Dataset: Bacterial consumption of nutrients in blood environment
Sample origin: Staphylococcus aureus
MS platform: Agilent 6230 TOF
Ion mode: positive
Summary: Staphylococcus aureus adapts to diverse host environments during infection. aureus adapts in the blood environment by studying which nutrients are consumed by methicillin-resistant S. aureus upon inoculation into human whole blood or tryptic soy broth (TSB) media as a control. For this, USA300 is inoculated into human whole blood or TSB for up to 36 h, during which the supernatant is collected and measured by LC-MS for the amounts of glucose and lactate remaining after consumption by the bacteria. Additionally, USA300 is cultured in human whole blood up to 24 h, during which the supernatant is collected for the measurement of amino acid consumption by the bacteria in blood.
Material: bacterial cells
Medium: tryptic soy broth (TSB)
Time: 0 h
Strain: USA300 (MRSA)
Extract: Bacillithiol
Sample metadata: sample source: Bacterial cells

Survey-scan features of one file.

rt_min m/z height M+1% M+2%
15.12 222.116 1.1e4 - -
15.14 285.103 9.3e3 - -
15.14 171.185 7.3e3 - -
15.14 291.123 7.1e3 - -
15.15 383.153 2.7e4 - -
15.15 213.058 2.5e4 - -
15.15 213.103 1.2e4 - -
15.15 232.110 1.1e4 - -
15.15 219.056 8.6e3 - -
15.17 311.158 2.1e4 - -
15.17 177.088 1.5e4 - -
15.17 228.199 9.4e3 - -
15.17 142.076 8.8e3 - -
15.17 121.555 7.8e3 - -
15.19 246.123 1.1e4 - -
15.19 336.322 7.1e3 - -
15.20 228.098 2.3e4 - -
15.20 254.111 7.4e3 - -
15.22 178.124 3.4e4 - -
15.22 241.103 3.1e4 - -
15.22 204.019 1.4e4 - -
15.22 133.559 8.2e3 - -
15.24 238.120 9.5e3 - -
15.24 399.248 8.2e3 - -
15.25 283.109 1.1e4 - -
15.25 287.093 7.2e3 - -
15.27 293.152 2.2e4 - -
15.27 279.155 1.6e4 - -
15.27 281.165 1.4e4 - -
15.27 335.191 7.6e3 - -
15.27 189.066 7.2e3 - -
15.29 246.067 1.8e4 - -
15.29 171.089 1.6e4 - -
15.29 158.993 1.1e4 - -
15.29 296.162 8.3e3 - -
15.29 189.058 7.9e3 - -
15.29 147.011 7.3e3 - -
15.29 219.141 6.9e3 - -
15.30 200.024 1.2e4 - -
15.32 249.109 1.8e4 - -
15.32 233.083 1.3e4 - -
15.34 112.552 1.5e4 - -
15.34 453.215 7.1e3 - -
15.35 311.155 2.2e4 - -
15.35 295.207 2.2e4 - -
15.37 80.046 3.0e4 - -
15.37 279.150 1.6e4 - -
15.37 205.058 1.4e4 - -
15.37 121.556 8.5e3 - -
15.37 362.976 7.1e3 - -
15.37 384.160 7.0e3 - -
15.39 263.093 1.6e4 - -
15.40 235.125 2.0e4 - -
15.40 283.109 1.1e4 - -
15.40 399.243 8.4e3 - -
15.40 305.132 7.2e3 - -
15.40 296.166 7.1e3 - -
15.42 249.184 1.5e4 - -
15.42 170.076 1.1e4 - -
15.44 351.186 1.0e4 - -
15.44 327.147 1.0e4 - -
15.45 262.057 1.6e4 - -
15.45 270.117 1.1e4 - -
15.45 189.063 7.1e3 - -
15.47 237.113 3.0e4 - -
15.47 246.071 1.7e4 - -
15.49 204.018 1.5e4 - -
15.49 277.146 1.1e4 - -
15.50 262.097 1.2e4 - -
15.50 222.114 1.2e4 - -
15.50 520.344 7.5e3 - -
15.52 196.091 1.2e4 - -
15.52 250.105 1.0e4 - -
15.52 287.090 7.1e3 - -
15.54 153.073 1.1e4 - -
15.54 104.061 8.5e3 - -
15.55 295.207 1.8e4 - -
15.55 248.088 1.2e4 - -
15.55 115.081 1.0e4 - -
15.55 285.100 1.0e4 - -
15.57 198.114 1.4e4 - -
15.60 283.104 1.2e4 - -
15.62 132.102 1.5e4 - -
15.65 293.041 7.8e3 - -
15.67 271.104 1.7e4 - -
15.67 313.998 1.4e4 - -
15.69 263.089 2.2e4 - -
15.69 112.553 1.7e4 - -
15.69 252.991 1.6e4 - -
15.69 104.060 1.1e4 - -
15.70 241.101 3.5e4 - -
15.70 233.074 1.8e4 - -
15.70 336.322 8.1e3 - -
15.70 133.559 7.7e3 - -
15.70 175.524 7.7e3 - -
15.70 68.019 7.0e3 - -
15.72 228.097 3.2e4 - -
15.72 205.053 1.5e4 - -
15.72 315.029 1.3e4 - -
15.72 135.014 1.1e4 - -
15.72 277.095 9.2e3 - -
15.72 191.053 7.1e3 - -
15.74 213.060 3.3e4 - -
15.74 179.540 1.4e4 - -
15.74 246.121 1.3e4 - -
15.74 192.068 1.3e4 - -
15.74 272.091 1.2e4 - -
15.74 113.050 1.1e4 - -
15.74 147.004 9.0e3 - -
15.74 208.560 8.7e3 - -
15.74 313.003 6.9e3 - -
15.75 252.988 1.5e4 - -
15.75 216.074 1.1e4 - -
15.75 272.966 9.8e3 - -
15.75 172.084 9.6e3 - -
15.75 150.570 8.9e3 - -
15.77 203.061 2.3e4 - -
15.77 237.102 1.6e4 - -
15.77 232.104 1.4e4 - -
15.77 302.971 1.4e4 - -
15.77 189.057 8.8e3 - -
15.77 389.031 6.9e3 - -
15.79 76.032 1.8e4 - -
15.79 172.030 1.7e4 - -
15.79 205.048 1.6e4 - -
15.79 248.086 1.5e4 - -
15.79 196.087 1.2e4 - -
15.79 176.041 1.2e4 - -
15.79 327.076 1.2e4 - -
15.79 288.113 7.8e3 - -
15.80 160.175 2.7e4 - -
15.80 215.106 1.8e4 - -
15.80 310.057 1.2e4 - -
15.80 305.116 8.1e3 - -
15.82 132.070 1.8e4 - -
15.82 196.090 1.3e4 - -
15.82 145.006 8.1e3 - -
15.84 127.069 3.4e4 - -
15.84 175.028 1.6e4 - -
15.84 314.001 1.5e4 - -
15.84 362.976 9.3e3 - -
15.84 345.012 8.4e3 - -
15.85 113.048 1.1e4 - -
15.85 362.978 9.9e3 - -
15.87 287.084 7.2e3 - -
15.90 246.059 2.7e4 - -
15.90 233.057 2.3e4 - -
15.90 271.100 1.8e4 - -
15.90 212.091 6.9e3 - -
15.92 198.112 1.5e4 - -
15.92 283.099 1.0e4 - -
15.94 182.112 1.5e4 - -
15.94 200.047 1.2e4 - -
15.94 305.111 1.0e4 - -
15.95 182.071 1.9e4 - -
15.95 337.052 1.4e4 - -
15.95 303.093 1.3e4 - -
15.95 249.089 1.1e4 - -
15.95 178.118 1.1e4 - -
15.95 276.995 1.0e4 - -
15.95 236.070 9.5e3 - -
15.97 285.090 1.1e4 - -
15.97 273.078 1.1e4 - -
15.97 314.042 8.9e3 - -
15.97 121.555 7.8e3 - -
15.97 325.034 7.2e3 - -
15.99 199.016 3.5e4 - -
15.99 283.103 1.2e4 - -
15.99 345.015 7.8e3 - -
16.00 295.152 7.7e3 - -
16.02 158.997 1.4e4 - -
16.02 216.072 9.2e3 - -
16.02 291.094 9.1e3 - -
16.04 262.070 2.1e4 - -
16.04 321.026 9.5e3 - -
16.04 236.077 9.0e3 - -
16.04 235.128 8.3e3 - -
16.04 288.107 7.8e3 - -
16.05 134.084 2.3e4 - -
16.05 279.091 1.3e4 - -
16.05 218.040 1.3e4 - -
16.05 189.059 8.0e3 - -
16.07 223.096 1.5e4 - -
16.07 352.961 9.3e3 - -
16.07 413.233 8.3e3 - -
16.09 270.111 1.4e4 - -
16.10 251.112 9.8e3 - -
16.10 316.979 7.2e3 - -
16.12 182.087 1.8e4 - -
16.14 305.113 1.0e4 - -
16.17 112.553 1.8e4 - -
16.17 232.103 1.2e4 - -
16.17 369.066 8.2e3 - -
16.19 221.113 2.7e4 - -
16.19 76.037 1.9e4 - -
16.19 322.190 1.8e4 - -
16.19 295.214 1.6e4 - -
16.19 235.080 1.1e4 - -
16.19 399.246 7.7e3 - -
16.20 203.059 2.0e4 - -
